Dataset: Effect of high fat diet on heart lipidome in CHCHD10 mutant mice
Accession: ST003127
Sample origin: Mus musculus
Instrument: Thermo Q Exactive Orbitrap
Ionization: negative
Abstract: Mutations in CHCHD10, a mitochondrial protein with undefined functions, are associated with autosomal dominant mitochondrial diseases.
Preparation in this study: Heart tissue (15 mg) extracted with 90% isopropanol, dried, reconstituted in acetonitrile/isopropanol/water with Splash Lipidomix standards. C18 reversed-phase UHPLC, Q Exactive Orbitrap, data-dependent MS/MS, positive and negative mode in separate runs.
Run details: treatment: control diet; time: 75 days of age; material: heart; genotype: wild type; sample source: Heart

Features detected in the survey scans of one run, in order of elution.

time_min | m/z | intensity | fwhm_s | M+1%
21.12 | 497.168 | 5.0e4 | 43 | -
21.14 | 928.681 | 8.6e4 | 13 | -
21.14 | 1031.733 | 7.6e4 | 9 | 74
21.14 | 889.744 | 7.1e4 | 12 | 71
21.14 | 875.727 | 6.8e4 | 9 | 69
21.14 | 1237.765 | 6.5e4 | 13 | -
21.14 | 759.548 | 5.1e4 | 9 | -
21.14 | 700.565 | 4.3e4 | 8 | -
21.16 | 653.584 | 1.8e5 | 11 | 38
21.16 | 1180.794 | 1.4e5 | 9 | 80
21.16 | 609.518 | 1.3e5 | 8 | -
21.16 | 848.581 | 1.2e5 | 11 | -
21.16 | 718.562 | 7.3e4 | 11 | -
21.16 | 903.760 | 5.4e4 | 9 | -
21.16 | 604.567 | 4.7e4 | 8 | -
21.16 | 1485.941 | 4.4e4 | 21 | -
21.18 | 854.674 | 5.9e5 | 9 | 55
21.18 | 640.545 | 2.9e5 | 11 | -
21.18 | 871.663 | 1.6e5 | 8 | 39
21.18 | 709.552 | 8.8e4 | 11 | 42
21.18 | 865.571 | 8.2e4 | 13 | -
21.18 | 792.592 | 6.7e4 | 11 | -
21.18 | 1461.946 | 5.5e4 | 24 | 85
21.18 | 716.560 | 5.3e4 | 7 | -
21.20 | 871.696 | 4.0e5 | 12 | 64
21.20 | 844.647 | 1.7e5 | 9 | -
21.20 | 824.615 | 1.4e5 | 13 | 47
21.20 | 742.577 | 1.2e5 | 13 | 36
21.20 | 939.683 | 6.8e4 | 12 | 62
21.20 | 922.660 | 6.5e4 | 8 | 68
21.20 | 773.650 | 4.4e4 | 8 | -
21.22 | 901.663 | 2.0e5 | 9 | 45
21.22 | 851.668 | 8.1e4 | 13 | -
21.22 | 969.651 | 5.3e4 | 8 | 50
21.24 | 823.647 | 6.3e4 | 12 | -
21.26 | 877.705 | 3.1e5 | 9 | 52
21.26 | 856.625 | 2.0e5 | 9 | 64
21.26 | 727.585 | 1.3e5 | 19 | 29
21.26 | 719.564 | 6.0e4 | 11 | 41
21.26 | 924.671 | 4.7e4 | 8 | -
21.26 | 675.667 | 4.4e4 | 12 | 62
21.28 | 896.643 | 2.6e5 | 11 | 85
21.28 | 858.625 | 2.5e5 | 13 | 55
21.28 | 947.645 | 1.6e5 | 11 | 56
21.28 | 1032.619 | 6.0e4 | 11 | 60
21.30 | 981.652 | 5.7e5 | 11 | 44
21.30 | 930.654 | 5.6e5 | 9 | 55
21.30 | 818.629 | 3.7e5 | 11 | 60
21.30 | 903.636 | 2.5e5 | 12 | 54
21.30 | 998.642 | 2.3e5 | 9 | 59
21.30 | 1049.640 | 1.6e5 | 12 | 58
21.30 | 929.637 | 1.4e5 | 12 | -
21.30 | 1066.628 | 1.1e5 | 9 | 41
21.30 | 971.622 | 1.1e5 | 11 | 57
21.30 | 975.636 | 9.4e4 | 11 | 61
21.30 | 986.756 | 8.8e4 | 9 | 58
21.30 | 1015.630 | 8.0e4 | 8 | 40
21.30 | 990.603 | 7.6e4 | 9 | 58
21.30 | 1165.768 | 7.2e4 | 21 | 65
21.30 | 686.577 | 6.1e4 | 9 | -
21.30 | 1043.624 | 6.0e4 | 11 | 80
21.30 | 988.612 | 5.6e4 | 11 | 73
21.30 | 211.422 | 5.1e4 | 9 | -
21.30 | 959.658 | 4.6e4 | 11 | 92
21.30 | 700.612 | 4.5e4 | 7 | -
21.31 | 785.650 | 3.7e5 | 8 | 50
21.31 | 920.626 | 1.3e5 | 12 | 44
21.31 | 1055.734 | 1.3e5 | 8 | 57
21.31 | 703.569 | 1.0e5 | 9 | 46
21.31 | 997.626 | 7.0e4 | 11 | -
21.31 | 726.628 | 5.4e4 | 8 | 40
21.31 | 1117.630 | 4.6e4 | 13 | 86
21.31 | 1065.615 | 4.4e4 | 9 | -
21.33 | 830.609 | 3.8e5 | 10 | 49
21.33 | 636.880 | 1.1e5 | 20 | 29
21.33 | 717.601 | 9.1e4 | 8 | 38
21.35 | 603.893 | 7.4e4 | 20 | 58
21.35 | 600.897 | 6.5e4 | 20 | -
21.35 | 942.584 | 4.8e4 | 10 | 49
21.37 | 874.597 | 1.4e5 | 11 | 54
21.37 | 265.148 | 1.3e5 | 20 | -
21.37 | 632.887 | 1.2e5 | 19 | -
21.37 | 769.354 | 9.9e4 | 6 | 35
21.37 | 893.668 | 9.6e4 | 10 | 63
21.37 | 473.283 | 9.2e4 | 24 | 32
21.37 | 706.528 | 4.7e4 | 7 | -
21.37 | 679.509 | 4.7e4 | 6 | -
21.37 | 898.598 | 4.5e4 | 10 | -
21.39 | 820.647 | 4.8e5 | 10 | 44
21.39 | 633.886 | 1.3e5 | 20 | -
21.39 | 635.883 | 1.2e5 | 21 | -
21.39 | 891.587 | 7.9e4 | 11 | 46
21.39 | 962.689 | 7.8e4 | 11 | 70
21.39 | 601.897 | 7.1e4 | 15 | -
21.39 | 271.055 | 7.0e4 | 89 | -
21.39 | 888.632 | 5.4e4 | 11 | -
21.39 | 682.531 | 5.3e4 | 6 | -
21.41 | 754.358 | 7.3e4 | 11 | -
21.41 | 756.355 | 6.4e4 | 10 | 46
21.43 | 782.371 | 1.1e5 | 8 | 40
21.43 | 780.374 | 9.2e4 | 8 | 51
21.43 | 570.902 | 4.3e4 | 30 | 47
21.45 | 1139.752 | 5.0e4 | 9 | 69
21.47 | 893.606 | 5.1e4 | 19 | -
21.49 | 848.617 | 4.8e4 | 8 | -
21.49 | 1100.772 | 4.4e4 | 6 | -
21.51 | 808.623 | 4.7e5 | 11 | 54
21.51 | 786.603 | 1.6e5 | 9 | 50
21.51 | 918.760 | 8.3e4 | 8 | 55
21.51 | 904.745 | 8.0e4 | 8 | 66
21.51 | 876.613 | 6.4e4 | 8 | 54
21.53 | 592.566 | 5.7e5 | 9 | 48
21.53 | 1018.743 | 2.1e5 | 9 | 74
21.53 | 779.651 | 1.4e5 | 7 | 56
21.53 | 753.410 | 1.3e5 | 8 | 40
21.53 | 790.634 | 1.2e5 | 9 | 66
21.53 | 1031.733 | 7.1e4 | 8 | 69
21.53 | 644.596 | 7.1e4 | 12 | 42
21.55 | 752.551 | 2.8e5 | 8 | 59
21.55 | 717.433 | 2.1e5 | 8 | 42
21.55 | 836.618 | 1.6e5 | 8 | 55
21.55 | 737.491 | 1.3e5 | 9 | 52
21.55 | 783.612 | 1.1e5 | 21 | -
21.55 | 727.462 | 7.0e4 | 9 | 50
21.55 | 739.572 | 5.4e4 | 6 | -
21.55 | 814.551 | 4.7e4 | 7 | -
21.55 | 733.495 | 4.4e4 | 5 | -
21.57 | 888.671 | 5.9e5 | 14 | 55
21.57 | 824.580 | 1.9e5 | 8 | 46
21.57 | 1191.783 | 1.5e5 | 15 | 71
21.57 | 830.593 | 1.4e5 | 11 | -
21.57 | 841.571 | 1.3e5 | 9 | 52
21.57 | 1026.753 | 9.3e4 | 7 | 47
21.57 | 905.661 | 9.2e4 | 14 | -
21.57 | 379.156 | 7.4e4 | 85 | -
21.57 | 932.774 | 5.7e4 | 8 | 75
21.57 | 772.531 | 5.5e4 | 18 | -
21.57 | 819.588 | 5.4e4 | 7 | -
21.57 | 856.605 | 4.9e4 | 8 | -
21.57 | 1218.802 | 4.7e4 | 12 | -
21.57 | 789.525 | 4.5e4 | 9 | -
21.59 | 885.708 | 2.4e5 | 11 | 54
21.59 | 670.600 | 1.0e5 | 14 | 47
21.59 | 798.564 | 9.3e4 | 8 | 54
21.59 | 815.554 | 9.1e4 | 7 | 33
21.59 | 892.566 | 5.9e4 | 6 | -
21.59 | 779.425 | 5.0e4 | 5 | -
21.61 | 1466.974 | 2.1e5 | 76 | 46
21.61 | 938.687 | 1.5e5 | 11 | 84
21.61 | 687.590 | 9.7e4 | 17 | -
21.61 | 743.448 | 8.2e4 | 6 | 46
21.61 | 956.659 | 7.5e4 | 12 | 50
21.61 | 879.645 | 7.1e4 | 7 | 47
21.61 | 622.579 | 6.6e4 | 11 | -
21.61 | 830.673 | 4.4e4 | 8 | -
21.63 | 686.577 | 1.9e5 | 11 | -
21.63 | 848.695 | 1.8e5 | 9 | -
21.63 | 623.576 | 9.4e4 | 9 | 49
21.63 | 778.613 | 9.1e4 | 11 | -
21.63 | 720.371 | 8.5e4 | 8 | -
21.63 | 894.623 | 6.7e4 | 26 | -
21.63 | 906.664 | 6.0e4 | 11 | -
21.63 | 407.188 | 5.4e4 | 32 | -
21.65 | 618.581 | 1.9e5 | 11 | 52
21.65 | 891.685 | 8.4e4 | 8 | 59
21.65 | 805.670 | 7.7e4 | 9 | 58
21.65 | 818.629 | 5.9e4 | 7 | -
21.67 | 842.674 | 4.6e5 | 8 | 53
21.67 | 874.700 | 2.1e5 | 9 | 65
21.67 | 1033.748 | 1.9e5 | 14 | 68
21.67 | 763.507 | 6.6e4 | 12 | -
21.67 | 812.619 | 5.6e4 | 6 | -
21.67 | 1053.627 | 4.7e4 | 13 | -
21.67 | 1097.634 | 4.6e4 | 13 | -
21.69 | 799.665 | 4.4e5 | 9 | 51
21.69 | 943.653 | 1.5e5 | 12 | -
21.69 | 989.651 | 1.4e5 | 9 | 54
21.69 | 985.637 | 1.3e5 | 13 | 51
21.69 | 911.662 | 1.1e5 | 12 | 54
21.69 | 703.566 | 1.0e5 | 11 | 57
21.69 | 214.926 | 7.1e4 | 9 | -
21.69 | 1075.719 | 5.8e4 | 8 | 56
21.69 | 1076.772 | 5.2e4 | 7 | 90
21.69 | 910.662 | 4.9e4 | 9 | -
21.69 | 1139.877 | 4.7e4 | 11 | 56
21.69 | 1006.636 | 4.5e4 | 9 | -
21.71 | 758.608 | 5.9e5 | 9 | 48
21.71 | 995.667 | 5.5e5 | 12 | 58
21.71 | 749.589 | 5.0e5 | 8 | 57
21.71 | 917.651 | 3.3e5 | 12 | 53
21.71 | 1012.657 | 2.8e5 | 13 | 50
21.71 | 961.660 | 2.8e5 | 14 | 54
21.71 | 934.641 | 1.8e5 | 14 | 60
21.71 | 1063.656 | 1.5e5 | 12 | 66
21.71 | 1000.772 | 1.4e5 | 9 | 64
21.71 | 1004.619 | 1.2e5 | 9 | 60
21.71 | 1080.643 | 1.2e5 | 13 | 47
21.71 | 1046.633 | 9.5e4 | 14 | 66
21.71 | 1002.628 | 8.7e4 | 13 | 49
21.71 | 973.673 | 7.4e4 | 8 | 51
